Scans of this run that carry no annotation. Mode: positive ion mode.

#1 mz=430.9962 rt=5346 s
BEGIN PEAKS
98.9840 Th / 100
104.9921 Th / 32
131.0106 Th / 3
140.0014 Th / 3
208.9532 Th / 37
210.9505 Th / 16
240.7383 Th / 4
307.8844 Th / 3
311.2943 Th / 24
312.2970 Th / 4
320.9232 Th / 5
345.4258 Th / 3
358.8174 Th / 3
361.0263 Th / 5
END PEAKS

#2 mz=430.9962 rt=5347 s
BEGIN PEAKS
104.9324 Th / 7
208.9904 Th / 7
311.2749 Th / 41
312.3824 Th / 11
318.8598 Th / 48
320.8810 Th / 100
343.0428 Th / 9
349.0359 Th / 24
371.1068 Th / 11
373.1967 Th / 16
387.0642 Th / 5
412.3634 Th / 8
413.3294 Th / 34
414.2806 Th / 5
END PEAKS

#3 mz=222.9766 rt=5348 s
BEGIN PEAKS
109.1160 Th / 8
113.0211 Th / 6
137.1046 Th / 5
145.0979 Th / 6
163.0745 Th / 31
165.0876 Th / 11
166.1742 Th / 11
177.2001 Th / 11
181.0759 Th / 23
182.0676 Th / 20
195.1795 Th / 7
205.1171 Th / 100
206.1638 Th / 13
207.0901 Th / 11
END PEAKS

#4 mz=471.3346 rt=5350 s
BEGIN PEAKS
209.1278 Th / 23
271.3063 Th / 22
283.2202 Th / 23
331.2935 Th / 23
339.3004 Th / 21
341.0118 Th / 23
387.1364 Th / 30
388.8970 Th / 24
397.2747 Th / 29
411.3078 Th / 65
412.2269 Th / 25
413.2480 Th / 58
453.4458 Th / 100
454.4070 Th / 62
END PEAKS

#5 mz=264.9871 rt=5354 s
BEGIN PEAKS
206.9749 Th / 1
207.0035 Th / 1
221.9925 Th / 6
222.9769 Th / 100
223.9781 Th / 83
224.9789 Th / 25
247.2417 Th / 3
247.9722 Th / 2
264.9870 Th / 82
END PEAKS

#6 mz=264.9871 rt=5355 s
BEGIN PEAKS
135.0655 Th / 9
137.1260 Th / 6
177.1023 Th / 7
181.1935 Th / 11
191.1662 Th / 8
205.0368 Th / 10
207.0796 Th / 9
219.2263 Th / 10
221.1327 Th / 6
223.1859 Th / 7
237.2387 Th / 5
246.2005 Th / 6
247.1478 Th / 100
248.1553 Th / 10
END PEAKS

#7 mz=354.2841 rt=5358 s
BEGIN PEAKS
103.0483 Th / 100
122.9881 Th / 3
150.1409 Th / 4
175.0785 Th / 57
233.2869 Th / 3
266.2750 Th / 5
267.0792 Th / 9
270.0006 Th / 3
287.0509 Th / 4
294.2033 Th / 8
295.1923 Th / 13
296.2350 Th / 6
336.3162 Th / 36
337.3133 Th / 34
END PEAKS

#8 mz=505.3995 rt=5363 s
BEGIN PEAKS
399.1915 Th / 9
401.0749 Th / 7
417.4737 Th / 7
423.2321 Th / 18
435.2683 Th / 8
444.6860 Th / 13
445.4228 Th / 34
446.2890 Th / 11
447.3716 Th / 11
469.5619 Th / 13
487.5298 Th / 100
488.3449 Th / 33
496.7827 Th / 32
497.4528 Th / 46
END PEAKS

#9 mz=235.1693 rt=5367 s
BEGIN PEAKS
109.0648 Th / 4
115.0503 Th / 2
123.0195 Th / 3
125.0581 Th / 2
175.0488 Th / 17
176.0669 Th / 4
179.1554 Th / 16
189.1440 Th / 10
193.0034 Th / 100
193.9894 Th / 5
200.1623 Th / 2
207.2060 Th / 2
217.1696 Th / 43
218.1082 Th / 10
END PEAKS

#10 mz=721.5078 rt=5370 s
BEGIN PEAKS
184.0031 Th / 22
394.3068 Th / 20
515.3840 Th / 15
633.6810 Th / 13
636.8350 Th / 19
639.4572 Th / 30
656.3505 Th / 13
661.4318 Th / 32
663.4730 Th / 42
678.4093 Th / 14
679.5432 Th / 22
703.6414 Th / 100
704.4805 Th / 41
714.3280 Th / 28
END PEAKS

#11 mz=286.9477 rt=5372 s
BEGIN PEAKS
104.9921 Th / 100
121.9837 Th / 2
133.0152 Th / 2
167.2163 Th / 2
171.9770 Th / 2
177.0678 Th / 25
195.1875 Th / 2
204.1289 Th / 2
204.9565 Th / 3
205.0447 Th / 3
224.9586 Th / 2
END PEAKS

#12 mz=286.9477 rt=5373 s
BEGIN PEAKS
104.9560 Th / 100
159.1319 Th / 6
177.1286 Th / 22
203.1252 Th / 7
205.0680 Th / 14
213.1914 Th / 6
227.1512 Th / 7
229.0910 Th / 17
245.1583 Th / 8
246.0926 Th / 5
259.2688 Th / 13
268.2769 Th / 9
269.2118 Th / 56
270.2190 Th / 8
END PEAKS

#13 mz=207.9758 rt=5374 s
BEGIN PEAKS
111.0499 Th / 12
116.1105 Th / 13
133.0720 Th / 10
135.0152 Th / 9
144.1866 Th / 16
148.0288 Th / 25
151.1891 Th / 25
164.0859 Th / 8
165.0932 Th / 11
166.1639 Th / 47
166.9159 Th / 71
180.1423 Th / 100
190.0208 Th / 79
191.1499 Th / 65
END PEAKS

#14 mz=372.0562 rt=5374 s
BEGIN PEAKS
91.8905 Th / 2
104.9922 Th / 9
105.9938 Th / 2
174.9810 Th / 2
228.9012 Th / 100
314.0033 Th / 11
315.0109 Th / 26
359.9568 Th / 2
END PEAKS

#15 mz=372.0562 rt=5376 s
BEGIN PEAKS
260.1675 Th / 3
283.2721 Th / 5
287.0321 Th / 12
290.0245 Th / 6
291.0191 Th / 18
312.2197 Th / 7
313.3163 Th / 3
313.9941 Th / 100
314.9907 Th / 8
330.9739 Th / 3
353.4067 Th / 5
354.2404 Th / 12
355.2467 Th / 18
356.0802 Th / 14
END PEAKS

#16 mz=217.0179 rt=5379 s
BEGIN PEAKS
59.0440 Th / 12
109.0353 Th / 7
111.0236 Th / 10
116.0302 Th / 6
134.8627 Th / 6
155.1157 Th / 42
157.0388 Th / 77
157.9182 Th / 10
159.0606 Th / 12
173.1344 Th / 100
174.9877 Th / 15
189.1176 Th / 20
199.1161 Th / 90
200.1673 Th / 8
END PEAKS

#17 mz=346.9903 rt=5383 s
BEGIN PEAKS
163.1230 Th / 17
179.1587 Th / 19
259.2939 Th / 39
262.1175 Th / 24
265.2848 Th / 34
277.3372 Th / 14
281.2548 Th / 13
287.1641 Th / 71
289.3011 Th / 16
303.3549 Th / 17
305.2560 Th / 29
311.3343 Th / 21
319.3268 Th / 18
329.3309 Th / 100
END PEAKS

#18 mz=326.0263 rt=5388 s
BEGIN PEAKS
135.1208 Th / 5
182.0933 Th / 3
183.1344 Th / 3
241.0718 Th / 4
252.2311 Th / 5
260.1696 Th / 3
265.9549 Th / 100
266.9929 Th / 58
268.0511 Th / 5
280.2860 Th / 6
290.2943 Th / 8
307.3472 Th / 5
308.2079 Th / 42
309.2458 Th / 11
END PEAKS

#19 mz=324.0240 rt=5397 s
BEGIN PEAKS
181.0329 Th / 7
210.1463 Th / 9
239.1282 Th / 12
246.1382 Th / 8
264.0258 Th / 67
265.0595 Th / 62
266.0368 Th / 19
278.2272 Th / 8
279.1146 Th / 11
282.2201 Th / 12
288.2672 Th / 8
305.2520 Th / 18
306.2311 Th / 100
307.1771 Th / 24
END PEAKS

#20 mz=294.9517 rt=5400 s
BEGIN PEAKS
106.9069 Th / 29
138.0000 Th / 100
147.0560 Th / 38
152.1253 Th / 43
178.9729 Th / 65
179.0272 Th / 99
180.9164 Th / 67
207.0990 Th / 78
227.0013 Th / 36
264.9724 Th / 39
294.9538 Th / 68
END PEAKS

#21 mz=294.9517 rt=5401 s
BEGIN PEAKS
123.0681 Th / 11
179.1116 Th / 18
199.2113 Th / 8
207.2158 Th / 7
235.0973 Th / 29
235.9958 Th / 8
237.1299 Th / 10
239.1142 Th / 8
251.2971 Th / 6
252.2865 Th / 7
253.2469 Th / 11
259.3244 Th / 37
277.2082 Th / 100
278.2054 Th / 9
END PEAKS

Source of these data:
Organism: Homo sapiens
Acquired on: LTQ Orbitrap Velos
Material: Calu-3 2B4 cells
Method: lipidomics, positive mode
Time: 0 hours
Treatment: MERS-CoV expressing RFP infection
Dataset: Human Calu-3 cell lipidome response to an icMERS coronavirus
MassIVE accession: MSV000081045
